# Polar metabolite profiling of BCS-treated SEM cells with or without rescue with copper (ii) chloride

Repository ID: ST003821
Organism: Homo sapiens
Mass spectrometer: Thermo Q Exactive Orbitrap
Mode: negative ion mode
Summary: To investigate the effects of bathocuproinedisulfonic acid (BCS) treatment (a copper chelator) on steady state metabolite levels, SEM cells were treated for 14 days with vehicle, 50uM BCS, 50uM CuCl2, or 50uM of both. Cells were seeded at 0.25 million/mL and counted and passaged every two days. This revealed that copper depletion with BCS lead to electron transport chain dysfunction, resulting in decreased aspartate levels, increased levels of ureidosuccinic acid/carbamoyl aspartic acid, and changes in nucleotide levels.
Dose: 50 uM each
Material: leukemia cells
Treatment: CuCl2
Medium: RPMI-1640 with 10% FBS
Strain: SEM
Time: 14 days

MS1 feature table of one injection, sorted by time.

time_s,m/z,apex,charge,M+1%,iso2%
200,171.030,4.8e5,-,-,-
200,426.976,4.3e5,-,-,-
200,179.035,3.9e5,-,-,-
200,194.989,2.1e5,-,-,-
200,908.840,2.0e5,-,-,-
200,275.041,2.0e5,-,-,-
200,220.147,1.8e5,-,-,-
200,183.030,1.7e5,-,-,-
200,184.979,1.7e5,-,-,-
200,426.017,1.5e5,-,-,-
200,191.017,1.5e5,-,-,-
200,574.920,1.5e5,-,-,-
200,149.010,1.4e5,-,-,-
200,301.995,1.2e5,-,-,-
200,285.061,1.2e5,-,-,-
201,458.977,1.6e5,-,-,-
201,552.934,7.0e5,-,-,-
201,382.973,6.9e5,-,-,-
201,161.009,6.3e5,-,-,-
201,462.901,4.8e5,-,-,-
201,427.169,4.2e5,-,-,-
201,168.030,3.9e5,-,-,-
201,99.009,3.1e5,-,-,-
201,170.009,2.6e5,-,-,-
201,584.909,2.4e5,-,-,-
201,307.046,1.7e5,-,-,-
201,98.025,1.7e5,-,-,-
201,239.020,1.5e5,-,-,-
201,638.029,1.4e5,-,-,-
201,177.092,1.1e5,-,-,-
201,488.911,1.1e5,-,-,-
201,250.145,1.0e5,-,-,-
202,448.919,8.7e5,1,20,-
202,404.930,1.6e5,-,-,-
203,136.004,1.3e6,-,-,-
203,89.024,9.5e5,-,-,-
203,135.030,5.2e5,-,-,-
203,181.051,1.8e5,-,-,-
203,154.996,1.3e5,-,-,-
204,608.891,1.2e5,-,-,-
204,392.986,8.9e5,-,-,-
204,87.045,8.6e5,-,-,-
204,117.019,7.2e5,-,-,-
204,427.177,5.0e5,-,-,-
204,383.966,3.9e5,-,-,-
204,112.987,3.3e5,-,-,-
204,152.984,2.8e5,-,-,-
204,150.989,2.7e5,-,-,-
204,262.018,2.4e5,-,-,-
204,71.014,2.0e5,-,-,-
204,106.995,1.6e5,-,-,-
204,464.893,1.4e5,-,-,-
206,886.860,7.3e5,-,-,-
206,169.000,4.8e5,-,-,-
206,139.051,3.7e5,-,-,-
206,213.040,3.4e5,-,-,-
206,154.015,2.7e5,-,-,-
206,553.940,2.2e5,-,-,-
206,164.035,2.1e5,-,-,-
206,94.996,1.6e5,-,-,-
206,170.980,1.4e5,-,-,-
206,450.915,1.3e5,-,-,-
206,408.981,1.1e5,-,-,-
207,426.693,4.2e5,-,-,-
207,290.979,3.9e5,-,-,-
207,221.009,3.8e5,-,-,-
207,108.996,2.0e5,-,-,-
207,393.987,1.8e5,-,-,-
208,251.020,5.2e5,-,-,-
209,876.870,1.0e6,1,48,40
209,220.179,4.2e5,-,-,-
209,187.948,2.4e5,-,-,-
209,301.995,1.7e5,-,-,-
209,375.939,1.6e5,-,-,-
209,125.997,1.4e5,-,-,-
209,155.071,1.2e5,-,-,-
210,241.217,1.1e5,-,-,-
210,192.030,1.0e6,-,-,-
210,109.041,3.9e5,-,-,-
210,95.980,3.3e5,-,-,-
210,363.108,2.7e5,-,-,-
210,106.996,2.7e5,-,-,-
210,165.056,2.6e5,-,-,-
210,858.883,2.5e5,-,-,-
210,207.030,2.3e5,-,-,-
210,94.990,2.0e5,-,-,-
210,171.962,2.0e5,-,-,-
210,74.991,1.7e5,-,-,-
210,143.958,1.7e5,-,-,-
211,152.971,1.7e6,-,-,-
211,106.736,7.1e5,-,-,-
211,367.971,5.3e5,-,-,-
211,150.986,3.3e5,-,-,-
211,308.960,3.2e5,-,-,-
211,414.919,2.6e5,-,-,-
211,84.975,2.4e5,-,-,-
211,124.012,2.3e5,-,-,-
211,172.954,2.3e5,-,-,-
211,109.987,2.3e5,-,-,-
213,299.041,3.1e5,-,-,-
213,400.949,1.7e5,-,-,-
213,120.999,6.5e5,-,-,-
213,153.988,5.8e5,-,-,-
213,184.952,4.6e5,-,-,-
213,187.960,4.2e5,-,-,-
213,167.958,3.5e5,-,-,-
213,168.067,3.3e5,-,-,-
213,888.856,3.2e5,-,-,-
213,155.989,2.9e5,-,-,-
214,294.960,1.8e6,-,-,-
214,366.978,7.0e5,-,-,-
214,520.963,4.3e5,-,-,-
214,293.968,1.7e6,-,-,-
214,426.704,9.3e5,-,-,-
214,101.024,6.9e5,-,-,-
214,153.067,4.5e5,-,-,-
214,184.979,3.2e5,-,-,-
214,431.252,3.1e5,-,-,-
214,154.996,3.1e5,-,-,-
214,125.012,2.9e5,-,-,-
214,121.041,1.6e5,-,-,-
216,844.898,8.5e5,-,-,-
216,274.984,8.4e5,-,-,-
216,186.965,3.9e5,-,-,-
216,341.957,3.8e5,-,-,-
216,92.998,3.0e5,-,-,-
217,430.929,2.0e6,-,-,-
217,156.966,1.0e6,-,-,-
217,139.963,7.2e5,-,-,-
217,282.008,4.8e5,-,-,-
217,83.991,4.2e5,-,-,-
217,73.029,4.1e5,-,-,-
217,291.949,4.0e5,-,-,-
217,227.202,3.2e5,-,-,-
217,130.023,3.1e5,-,-,-
217,143.966,2.7e5,-,-,-
217,127.967,2.5e5,-,-,-
218,426.985,1.2e6,-,-,-
219,151.963,1.0e6,-,-,-
219,153.988,6.4e5,-,-,-
219,430.941,6.1e5,-,-,-
219,80.965,5.9e5,-,-,-
219,199.948,4.6e5,-,-,-
219,293.952,4.2e5,-,-,-
219,152.938,3.8e5,-,-,-
219,335.947,3.7e5,-,-,-
219,91.437,3.3e5,-,-,-
219,140.971,2.8e5,-,-,-
219,185.028,2.6e5,-,-,-
219,322.980,2.3e5,-,-,-
220,260.923,7.5e5,-,-,-
220,115.040,7.3e5,-,-,-
220,155.963,6.4e5,-,-,-
220,384.943,4.7e5,-,-,-
222,383.950,6.1e5,-,-,-
222,98.991,4.6e5,-,-,-
223,426.961,1.3e6,-,-,-
223,113.960,9.2e5,-,-,-
223,190.970,7.5e5,-,-,-
223,302.966,5.6e5,-,-,-
223,91.438,4.8e5,-,-,-
223,228.997,4.5e5,-,-,-
225,153.007,2.0e6,-,-,-
225,200.956,1.3e6,-,-,-
226,123.994,1.8e6,-,-,-
226,185.960,1.0e6,-,-,-
228,231.955,7.5e5,-,-,-
228,122.993,6.5e5,-,-,-
229,87.996,1.3e6,-,-,-
229,153.988,1.1e6,-,-,-
229,275.013,7.6e5,-,-,-
230,128.964,1.6e6,-,-,-
230,94.996,1.0e6,-,-,-
230,109.983,8.9e5,-,-,-
230,262.988,8.9e5,-,-,-
230,263.972,5.2e5,-,-,-
232,212.965,1.8e6,-,-,-
232,200.013,7.6e5,-,-,-
233,173.007,1.3e6,-,-,-
233,226.008,9.5e5,-,-,-
235,257.937,1.1e6,-,-,-
235,230.947,2.0e6,-,-,-
235,153.988,1.7e6,-,-,-
235,391.179,1.3e6,-,-,-
236,140.990,1.5e6,-,-,-
238,168.046,1.4e6,-,-,-
238,184.023,1.3e6,-,-,-
238,416.947,1.2e6,-,-,-
238,167.005,1.1e6,-,-,-
238,205.982,1.1e6,-,-,-
238,229.954,8.6e5,-,-,-
239,398.805,1.3e6,-,-,-
239,258.027,9.6e5,-,-,-
239,126.986,1.6e6,-,-,-
239,198.986,1.4e6,-,-,-
239,494.890,1.2e6,-,-,-
239,229.974,1.0e6,-,-,-
240,395.051,1.8e6,-,-,-
242,228.008,1.5e6,-,-,-
242,255.980,1.3e6,-,-,-
242,260.007,1.2e6,-,-,-
242,108.003,1.2e6,-,-,-
242,88.106,1.2e6,-,-,-
243,394.881,1.6e6,-,-,-
244,306.842,1.5e6,-,-,-
244,275.013,1.4e6,-,-,-
244,217.982,1.1e6,-,-,-
245,207.982,1.7e6,-,-,-
245,233.977,1.5e6,-,-,-
245,257.938,1.2e6,-,-,-
246,307.022,1.5e6,-,-,-
247,188.984,2.0e6,-,-,-
247,229.016,1.9e6,-,-,-
247,171.996,1.5e6,-,-,-
247,139.029,1.5e6,-,-,-
247,399.968,1.4e6,-,-,-
247,78.906,8.8e5,-,-,-
248,263.972,1.2e6,-,-,-
249,88.106,1.4e6,-,-,-
249,260.094,1.0e6,-,-,-
251,262.989,1.9e6,-,-,-
251,398.806,1.5e6,-,-,-
251,255.981,2.0e6,-,-,-
251,120.999,2.0e6,-,-,-
251,243.989,1.3e6,-,-,-
252,243.986,2.1e6,-,-,-
252,258.875,1.2e6,-,-,-
254,241.974,1.4e6,-,-,-
256,260.013,1.5e6,-,-,-
257,88.106,1.5e6,-,-,-
260,185.961,1.5e6,-,-,-
261,88.106,1.8e6,-,-,-
262,391.176,1.5e6,-,-,-
263,199.991,2.0e6,-,-,-
263,173.007,1.7e6,-,-,-
263,398.810,1.2e6,-,-,-
264,153.988,2.0e6,-,-,-
264,198.986,1.9e6,-,-,-
264,138.942,1.7e6,-,-,-
265,259.949,9.2e5,-,-,-
265,263.972,1.3e6,-,-,-
265,307.128,1.2e6,-,-,-
267,189.979,1.9e6,-,-,-
268,257.937,1.9e6,-,-,-
268,233.977,2.0e6,-,-,-
268,306.844,1.7e6,-,-,-
269,307.022,1.9e6,-,-,-
273,229.974,1.7e6,-,-,-
273,263.972,1.1e6,-,-,-
274,129.019,1.7e6,-,-,-
276,94.996,2.0e6,-,-,-
276,108.003,1.5e6,-,-,-
276,275.013,1.2e6,-,-,-
277,398.799,1.8e6,-,-,-
279,382.947,1.4e6,-,-,-
281,261.194,1.1e6,-,-,-
281,230.995,2.1e6,-,-,-
283,219.982,1.7e6,-,-,-
287,382.947,1.5e6,-,-,-
288,395.757,1.4e6,-,-,-
290,126.986,1.9e6,-,-,-
290,78.906,1.7e6,-,-,-
290,255.977,1.5e6,-,-,-
293,303.958,1.1e6,-,-,-
293,263.972,1.9e6,-,-,-
295,108.003,1.5e6,-,-,-
303,247.977,2.0e6,-,-,-
303,275.013,1.6e6,-,-,-
304,260.013,1.6e6,-,-,-
309,78.906,1.4e6,-,-,-
311,88.108,2.0e6,-,-,-
311,164.018,1.9e6,-,-,-
312,108.003,1.6e6,-,-,-
315,273.965,6.9e5,-,-,-
315,78.906,1.6e6,-,-,-
319,75.009,1.3e6,-,-,-
324,108.003,2.0e6,-,-,-
325,306.843,1.9e6,-,-,-
326,303.958,1.3e6,-,-,-
330,275.013,1.9e6,-,-,-
332,396.174,1.5e6,-,-,-
334,395.757,1.7e6,-,-,-
337,307.125,1.7e6,-,-,-
341,273.965,7.3e5,-,-,-
341,229.974,1.9e6,-,-,-
341,78.906,1.7e6,-,-,-
343,258.874,1.9e6,-,-,-
346,153.946,1.8e6,-,-,-
346,263.973,1.5e6,-,-,-
348,303.957,1.3e6,-,-,-
348,259.949,1.3e6,-,-,-
350,257.937,2.1e6,-,-,-
351,259.097,1.7e6,-,-,-
351,88.108,1.7e6,-,-,-
351,173.007,1.6e6,-,-,-
357,277.991,2.0e6,-,-,-
359,258.095,1.4e6,-,-,-
359,379.978,1.3e6,-,-,-
359,183.000,1.1e6,-,-,-
360,274.000,1.0e6,-,-,-
360,80.965,1.1e6,-,-,-
362,123.015,1.2e6,-,-,-
362,813.927,1.0e6,-,-,-
362,378.970,7.7e5,-,-,-
362,396.178,4.9e5,-,-,-
363,283.264,7.4e5,-,-,-
363,257.867,5.0e5,-,-,-
363,230.009,4.8e5,-,-,-
363,241.036,4.5e5,-,-,-
363,256.237,4.1e5,-,-,-
364,394.882,8.6e5,-,-,-
365,381.989,5.4e5,-,-,-
365,154.996,5.0e5,-,-,-
366,394.749,1.5e6,-,-,-
366,395.995,9.4e5,-,-,-
366,165.019,4.3e5,-,-,-
366,171.103,4.0e5,-,-,-
366,196.040,3.2e5,-,-,-
367,255.233,1.8e6,-,-,-
367,145.014,1.2e6,-,-,-
367,153.992,1.0e6,-,-,-
367,166.054,8.5e5,-,-,-
367,152.985,6.7e5,-,-,-
367,84.332,3.3e5,-,-,-
369,472.944,3.2e5,-,-,-
369,394.761,1.5e6,-,-,-
369,135.945,3.0e5,-,-,-
369,167.988,2.8e5,-,-,-
369,242.176,2.5e5,-,-,-
369,87.009,2.4e5,-,-,-
370,395.166,1.2e6,-,-,-
370,87.045,5.8e5,-,-,-
370,71.014,4.8e5,-,-,-
370,398.804,4.7e5,-,-,-
370,168.008,3.1e5,-,-,-
370,395.758,3.0e5,-,-,-
372,143.108,1.3e6,-,-,-
372,416.947,1.0e6,-,-,-
372,199.170,5.6e5,-,-,-
372,129.092,5.3e5,-,-,-
372,84.332,4.2e5,-,-,-
372,626.955,4.0e5,1,43,-
372,73.029,1.9e5,-,-,-
372,95.980,1.8e5,-,-,-
373,307.022,3.1e5,-,-,-
373,219.175,2.0e6,-,-,-
373,157.123,1.5e6,-,-,-
373,183.988,3.9e5,-,-,-
373,122.025,3.5e5,-,-,-
373,828.896,3.2e5,-,-,-
373,157.087,2.9e5,-,-,-
373,243.990,2.9e5,-,-,-
375,115.076,9.6e5,-,-,-
375,834.903,2.9e5,-,-,-
375,123.994,2.7e5,-,-,-
376,223.029,1.7e5,-,-,-
376,814.922,5.4e5,-,-,-
376,391.180,4.0e5,-,-,-
376,233.155,2.3e5,-,-,-
376,322.981,1.5e5,-,-,-
376,432.922,1.3e5,-,-,-
377,399.960,1.8e5,-,-,-
378,776.963,4.0e5,-,-,-
378,154.996,3.8e5,-,-,-
378,306.967,3.7e5,-,-,-
378,427.941,3.1e5,-,-,-
378,237.125,2.3e5,-,-,-
378,213.041,2.3e5,-,-,-
378,88.106,1.9e5,-,-,-
378,84.444,1.8e5,-,-,-
378,395.787,1.7e5,-,-,-
378,107.991,1.6e5,-,-,-
379,395.189,6.3e5,-,-,-
379,90.028,3.7e5,-,-,-
379,165.020,2.5e5,-,-,-
379,781.956,2.1e5,-,-,-
379,284.268,1.6e5,-,-,-
380,259.046,1.6e5,-,-,-
381,426.938,1.6e6,-,-,-
381,761.972,1.2e6,-,-,-
381,625.952,1.2e6,-,-,-
381,128.035,9.4e5,-,-,-
381,135.030,2.6e5,-,-,-
381,105.019,2.0e5,-,-,-
381,201.982,1.7e5,-,-,-
381,184.961,1.7e5,-,-,-
381,287.041,1.7e5,-,-,-
381,344.980,1.3e5,-,-,-
382,394.915,3.4e5,-,-,-
382,201.992,1.6e5,-,-,-
382,145.051,1.5e5,-,-,-
382,185.082,1.3e5,-,-,-
383,606.055,1.4e5,-,-,-
384,167.988,2.1e5,-,-,-
384,163.077,1.5e5,-,-,-
384,99.008,1.3e5,-,-,-
384,137.024,1.2e5,-,-,-
385,391.185,1.7e5,-,-,-
385,148.044,4.3e5,-,-,-
385,123.009,4.3e5,-,-,-
